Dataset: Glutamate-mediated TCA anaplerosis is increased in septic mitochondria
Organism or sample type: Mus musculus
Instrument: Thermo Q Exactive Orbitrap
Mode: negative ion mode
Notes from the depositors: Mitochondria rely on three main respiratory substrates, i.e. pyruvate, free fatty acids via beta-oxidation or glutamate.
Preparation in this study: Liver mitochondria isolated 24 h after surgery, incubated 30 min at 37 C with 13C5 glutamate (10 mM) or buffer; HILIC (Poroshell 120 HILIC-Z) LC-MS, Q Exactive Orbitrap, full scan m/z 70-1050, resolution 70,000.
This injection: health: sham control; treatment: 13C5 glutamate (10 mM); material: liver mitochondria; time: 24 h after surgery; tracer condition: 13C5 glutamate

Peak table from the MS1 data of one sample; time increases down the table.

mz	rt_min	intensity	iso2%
468.285	31.07	3.5e5	-
335.246	31.08	2.6e6	-
236.178	31.08	2.2e5	-
381.233	31.09	8.5e5	-
401.132	31.09	5.3e5	15
461.154	31.09	2.1e5	-
455.329	31.11	2.3e6	6
465.324	31.11	2.8e5	-
225.187	31.12	1.8e6	-
205.160	31.13	3.3e6	-
599.360	31.13	6.1e5	12
371.318	31.14	2.1e5	-
597.306	31.15	1.2e6	6
443.387	31.15	2.3e5	-
582.379	31.16	4.9e5	-
554.529	31.18	3.1e5	-
323.170	31.18	3.6e5	-
345.244	31.19	7.7e5	-
269.261	31.19	7.2e5	-
428.351	31.22	6.2e5	-
368.329	31.22	5.8e5	-
425.259	31.22	3.1e5	-
269.249	31.23	1.9e6	-
559.306	31.23	5.6e5	-
213.187	31.24	2.6e6	-
391.264	31.24	4.3e5	-
150.002	31.24	2.2e5	-
407.329	31.25	2.0e5	-
220.148	31.26	4.3e5	-
367.232	31.27	3.8e5	-
270.253	31.27	3.4e5	-
422.340	31.27	2.0e5	-
301.167	31.28	3.4e5	-
526.461	31.29	6.0e5	-
321.244	31.29	4.7e5	-
417.212	31.30	5.4e5	-
299.271	31.30	2.5e5	-
316.148	31.31	2.8e5	-
332.272	31.31	2.6e5	-
295.229	31.33	5.9e5	-
346.251	31.33	2.6e5	-
225.198	31.34	2.8e5	-
417.335	31.35	8.5e5	-
257.224	31.35	2.2e5	-
415.355	31.36	2.2e6	4
535.306	31.37	9.4e5	7
374.283	31.37	3.4e5	-
436.285	31.38	7.1e5	-
301.161	31.40	1.5e6	-
539.354	31.40	5.9e5	-
819.516	31.40	3.5e5	-
499.268	31.41	5.3e5	-
498.264	31.44	1.9e6	-
440.351	31.44	3.1e5	-
811.530	31.44	2.8e5	-
341.271	31.44	2.0e5	-
283.240	31.44	2.0e5	-
321.211	31.45	5.5e5	-
346.287	31.45	2.8e5	-
248.203	31.46	2.4e5	-
413.268	31.47	2.4e5	-
275.202	31.48	3.0e6	-
297.244	31.49	3.8e6	2
601.336	31.50	2.6e5	-
123.012	31.50	2.0e5	-
114.093	31.50	1.9e5	-
353.217	31.51	5.2e5	-
311.260	31.51	2.6e5	-
393.286	31.51	2.3e5	-
446.293	31.53	8.0e5	-
474.264	31.53	5.6e5	-
600.332	31.54	7.3e5	-
487.413	31.54	3.3e5	-
400.287	31.55	3.5e5	-
522.265	31.55	2.9e5	-
425.376	31.57	1.5e6	-
454.298	31.58	2.1e5	-
485.434	31.59	3.3e5	-
251.203	31.60	4.3e6	-
496.414	31.60	2.6e5	-
281.249	31.61	3.4e6	-
357.313	31.64	2.5e5	-
371.318	31.67	4.0e5	-
576.333	31.68	1.4e6	-
254.250	31.70	4.4e6	-
125.097	31.70	8.1e5	-
266.213	31.70	3.7e5	-
759.664	31.71	7.4e5	12
509.396	31.71	7.2e5	-
212.166	31.71	5.8e5	-
773.680	31.71	3.9e5	-
381.248	31.72	2.2e5	-
873.748	31.73	5.1e5	23
355.298	31.75	1.4e6	-
417.335	31.75	4.4e5	-
299.260	31.75	3.4e5	-
284.280	31.75	2.8e5	-
441.324	31.78	3.4e5	-
283.276	31.79	1.2e6	-
554.456	31.79	5.2e5	-
494.435	31.79	2.8e5	-
351.253	31.79	2.2e5	-
415.319	31.81	2.7e5	-
239.202	31.83	8.7e5	-
495.380	31.86	3.1e5	-
111.082	31.86	2.4e5	-
240.234	31.87	1.8e6	-
745.649	31.87	4.5e5	14
331.268	31.88	1.4e6	-
303.234	31.88	1.2e6	-
568.544	31.88	4.1e5	-
465.324	31.88	3.0e5	-
338.271	31.88	2.0e5	-
309.187	31.89	7.4e5	-
371.329	31.89	4.7e5	-
859.733	31.89	3.7e5	19
415.356	31.90	5.0e5	-
336.375	31.91	1.4e6	-
223.029	31.91	8.4e5	-
552.332	31.91	7.7e5	-
239.060	31.91	5.5e5	-
586.647	31.91	3.9e5	-
335.369	31.91	3.4e5	-
600.663	31.91	2.0e5	-
277.218	31.91	2.0e5	-
252.359	31.92	1.5e6	-
700.732	31.92	2.5e5	-
395.245	31.93	2.1e5	-
841.577	31.94	7.0e5	-
254.380	31.94	1.9e5	-
842.589	31.95	1.3e6	-
283.276	31.96	1.4e6	-
816.574	31.97	3.7e6	-
866.589	31.97	4.6e5	-
864.572	31.98	3.7e5	-
241.218	32.01	1.2e6	-
228.206	32.02	3.7e6	-
469.439	32.02	1.2e6	5
865.576	32.05	2.2e5	-
673.563	32.05	2.2e5	-
309.206	32.06	1.2e6	-
559.478	32.06	2.5e5	-
524.301	32.08	1.5e6	5
814.558	32.10	3.8e5	-
389.268	32.11	2.1e5	-
325.218	32.12	2.6e6	3
448.320	32.12	1.2e6	-
388.298	32.13	4.1e6	2
511.306	32.13	2.0e5	-
415.355	32.15	1.4e6	-
339.303	32.15	7.0e5	-
469.403	32.15	5.5e5	-
600.534	32.16	7.5e5	-
771.517	32.16	3.5e5	-
844.583	32.16	2.9e5	-
524.258	32.16	2.0e5	-
411.277	32.17	6.3e5	-
582.283	32.18	7.7e5	-
489.279	32.18	6.4e5	-
606.283	32.19	4.8e5	-
383.221	32.19	4.1e5	-
357.313	32.19	2.0e5	-
1025.555	32.20	4.5e5	-
528.476	32.20	3.2e5	-
459.328	32.20	2.5e5	-
1001.556	32.21	4.8e5	23
500.299	32.21	4.3e5	-
601.537	32.21	2.9e5	-
583.286	32.22	2.4e5	-
753.507	32.23	2.2e5	-
397.381	32.23	2.1e5	-
457.403	32.24	1.3e6	-
450.264	32.24	3.4e5	-
1026.558	32.24	3.2e5	-
297.281	32.24	2.6e5	-
381.206	32.24	2.2e5	-
977.557	32.24	2.2e5	-
355.297	32.25	1.2e6	-
359.221	32.25	3.9e5	-
277.210	32.25	2.5e5	-
327.234	32.26	5.6e5	-
304.237	32.26	2.8e5	-
473.284	32.28	3.1e6	5
297.244	32.28	5.3e5	-
500.261	32.28	4.0e5	-
289.218	32.28	2.1e5	-
844.548	32.30	2.1e5	-
1043.601	32.31	8.7e5	23
708.349	32.31	2.9e5	-
820.547	32.31	2.5e5	-
873.748	32.32	5.5e5	20
478.286	32.32	5.0e5	-
759.664	32.33	2.7e5	-
254.250	32.34	3.6e6	-
125.097	32.34	6.0e5	-
773.679	32.34	2.7e5	-
500.262	32.36	3.2e5	-
265.218	32.37	5.5e5	-
477.283	32.38	3.5e6	-
552.311	32.38	8.6e5	-
